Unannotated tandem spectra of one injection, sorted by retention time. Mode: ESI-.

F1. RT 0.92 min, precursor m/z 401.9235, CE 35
[86.074,44%]
[98.066,47%]
[129.975,100%]
[136.842,49%]
[280.861,47%]
[363.140,43%]

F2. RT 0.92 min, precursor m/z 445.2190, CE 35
[68.995,37%]
[79.934,6%]
[104.953,6%]
[111.933,5%]
[112.985,100%]
[186.984,6%]
[212.156,5%]
[306.234,5%]
[412.654,6%]
[421.131,5%]
[443.262,6%]

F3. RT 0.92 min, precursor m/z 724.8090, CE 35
[99.074,63%]
[112.986,90%]
[161.143,59%]
[199.873,70%]
[248.900,100%]
[268.029,61%]
[316.889,71%]
[328.680,64%]
[378.778,62%]
[426.336,68%]
[494.797,57%]
[625.387,59%]
[653.786,60%]
[657.796,69%]
[702.304,65%]

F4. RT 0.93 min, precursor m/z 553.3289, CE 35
[100.933,100%]
[115.920,75%]
[158.975,100%]
[202.977,49%]
[229.274,56%]
[254.780,46%]
[361.928,54%]
[373.994,55%]
[534.110,49%]
[534.158,56%]

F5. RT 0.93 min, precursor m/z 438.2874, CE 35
[96.056,76%]
[100.027,74%]
[111.849,77%]
[169.216,91%]
[192.806,100%]
[263.880,88%]
[325.371,81%]
[327.340,95%]
[374.069,83%]

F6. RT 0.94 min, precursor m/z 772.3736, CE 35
[100.933,58%]
[102.003,34%]
[115.920,60%]
[120.054,38%]
[127.045,40%]
[150.029,40%]
[158.975,100%]
[189.896,45%]
[189.984,46%]
[202.066,53%]
[245.818,46%]
[322.322,54%]
[516.657,60%]
[568.174,55%]
[594.381,67%]
[726.479,84%]

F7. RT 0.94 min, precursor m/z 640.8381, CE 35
[117.008,69%]
[136.165,75%]
[151.947,81%]
[181.153,82%]
[228.967,100%]
[315.132,88%]
[352.894,89%]
[522.503,97%]
[547.713,84%]

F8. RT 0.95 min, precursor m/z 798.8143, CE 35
[94.102,48%]
[95.097,54%]
[114.046,61%]
[122.005,64%]
[193.103,98%]
[290.728,100%]
[315.835,85%]
[390.830,92%]

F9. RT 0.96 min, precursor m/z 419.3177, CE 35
[89.024,100%]
[148.956,31%]
[207.808,21%]
[227.184,24%]
[353.940,21%]
[357.281,55%]
[375.272,24%]

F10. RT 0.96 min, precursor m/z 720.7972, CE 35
[121.126,76%]
[164.046,92%]
[175.818,95%]
[351.095,100%]
[506.860,95%]

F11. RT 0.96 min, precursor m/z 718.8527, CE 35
[88.087,42%]
[101.059,50%]
[151.823,45%]
[174.956,100%]
[210.925,44%]
[290.210,52%]
[310.869,60%]
[419.467,52%]
[466.190,49%]
[528.725,52%]
[630.295,48%]

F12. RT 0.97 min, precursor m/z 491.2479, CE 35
[68.960,7%]
[72.902,7%]
[76.000,6%]
[100.933,100%]
[115.920,57%]
[158.975,83%]
[201.892,8%]
[209.193,9%]
[331.265,15%]
[451.476,9%]

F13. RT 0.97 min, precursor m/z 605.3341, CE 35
[84.992,19%]
[88.926,18%]
[89.880,19%]
[94.004,20%]
[100.933,99%]
[115.920,55%]
[153.126,22%]
[158.975,100%]
[342.099,24%]
[430.363,22%]
[446.170,20%]
[496.129,23%]
[546.297,28%]

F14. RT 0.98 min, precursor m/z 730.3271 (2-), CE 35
[125.459,9%]
[152.308,10%]
[158.975,12%]
[160.346,11%]
[173.400,44%]
[173.410,100%]
[184.700,11%]
[366.159,12%]
[393.867,15%]
[552.333,28%]
[594.380,19%]
[646.640,14%]
[684.430,17%]
[700.751,15%]
[738.263,13%]
[741.587,14%]

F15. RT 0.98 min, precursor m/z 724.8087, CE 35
[112.986,37%]
[187.201,35%]
[197.042,31%]
[246.864,39%]
[248.901,100%]
[264.248,39%]
[298.313,32%]

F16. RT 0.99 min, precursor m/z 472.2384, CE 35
[74.104,86%]
[74.106,94%]
[272.229,89%]
[440.278,100%]

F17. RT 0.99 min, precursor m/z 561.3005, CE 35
[99.859,73%]
[101.057,70%]
[112.985,100%]
[118.019,73%]
[283.067,75%]
[382.688,84%]
[494.318,78%]

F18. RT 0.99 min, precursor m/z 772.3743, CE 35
[85.954,22%]
[88.952,21%]
[93.001,27%]
[97.885,26%]
[100.933,100%]
[103.075,27%]
[110.074,32%]
[115.920,52%]
[131.133,42%]
[158.975,80%]
[296.742,49%]
[542.854,64%]
[594.377,83%]
[758.171,53%]

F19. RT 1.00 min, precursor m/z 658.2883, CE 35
[100.933,9%]
[158.975,10%]
[168.999,6%]
[176.892,6%]
[202.236,6%]
[249.793,7%]
[371.741,6%]
[375.238,12%]
[389.881,7%]
[404.865,6%]
[436.972,7%]
[480.296,100%]
[594.109,8%]
[612.393,48%]
[624.505,7%]

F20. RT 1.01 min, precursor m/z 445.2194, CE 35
[68.995,49%]
[74.964,4%]
[104.953,7%]
[112.985,100%]
[132.034,5%]
[151.994,5%]
[199.869,5%]
[200.936,5%]
[202.153,5%]
[306.727,5%]
[355.025,5%]

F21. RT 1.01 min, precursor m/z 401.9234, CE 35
[64.850,10%]
[65.663,8%]
[70.764,9%]
[90.802,9%]
[104.585,10%]
[118.368,8%]
[129.975,20%]
[173.404,100%]
[194.475,10%]
[198.549,9%]
[204.384,9%]
[284.098,8%]

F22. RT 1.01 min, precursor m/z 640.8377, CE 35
[115.062,84%]
[162.831,84%]
[164.927,100%]
[182.226,64%]
[266.202,81%]
[331.986,59%]
[349.904,69%]
[522.353,68%]

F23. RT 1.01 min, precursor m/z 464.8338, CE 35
[141.989,13%]
[260.872,100%]
[328.861,31%]
[384.692,15%]
[396.847,17%]
[426.382,14%]

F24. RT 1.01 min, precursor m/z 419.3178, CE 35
[89.024,100%]
[169.805,21%]
[357.282,63%]
[375.274,27%]

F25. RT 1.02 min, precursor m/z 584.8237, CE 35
[99.929,49%]
[194.048,37%]
[240.035,39%]
[241.236,43%]
[244.887,84%]
[312.874,100%]
[442.472,50%]
[451.761,47%]
[467.762,47%]
[548.050,46%]

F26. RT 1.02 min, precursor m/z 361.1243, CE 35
[61.988,100%]
[138.969,6%]
[140.156,6%]
[217.855,6%]
[222.227,7%]

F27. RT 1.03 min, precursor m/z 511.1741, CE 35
[102.956,90%]
[181.031,29%]
[209.940,31%]
[238.869,39%]
[238.930,71%]
[293.295,28%]
[316.184,29%]
[333.071,100%]
[352.376,32%]
[432.673,30%]
[465.168,78%]

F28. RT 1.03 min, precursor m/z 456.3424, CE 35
[106.042,24%]
[147.032,25%]
[265.245,26%]
[392.235,100%]
[410.246,72%]

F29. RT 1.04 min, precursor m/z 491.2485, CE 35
[74.053,7%]
[89.109,8%]
[100.933,100%]
[115.920,50%]
[158.975,65%]
[200.860,8%]
[269.052,8%]
[390.046,8%]

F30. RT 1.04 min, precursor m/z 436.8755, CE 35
[149.838,57%]
[164.926,100%]
[172.024,57%]
[174.955,62%]
[181.010,49%]
[259.276,53%]
[310.321,59%]
[390.866,57%]
[435.083,70%]

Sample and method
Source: Homo sapiens
MS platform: Obitrap ID-X Tribrid
Study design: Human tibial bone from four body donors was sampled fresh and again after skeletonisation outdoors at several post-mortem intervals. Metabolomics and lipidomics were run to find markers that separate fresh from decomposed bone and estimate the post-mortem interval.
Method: HILIC, negative ESI, metabolomics
Clinical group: deceased body donor
Material: tibial bone
Decomposition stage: Skeletonised
Time: 872 days post-mortem
Project: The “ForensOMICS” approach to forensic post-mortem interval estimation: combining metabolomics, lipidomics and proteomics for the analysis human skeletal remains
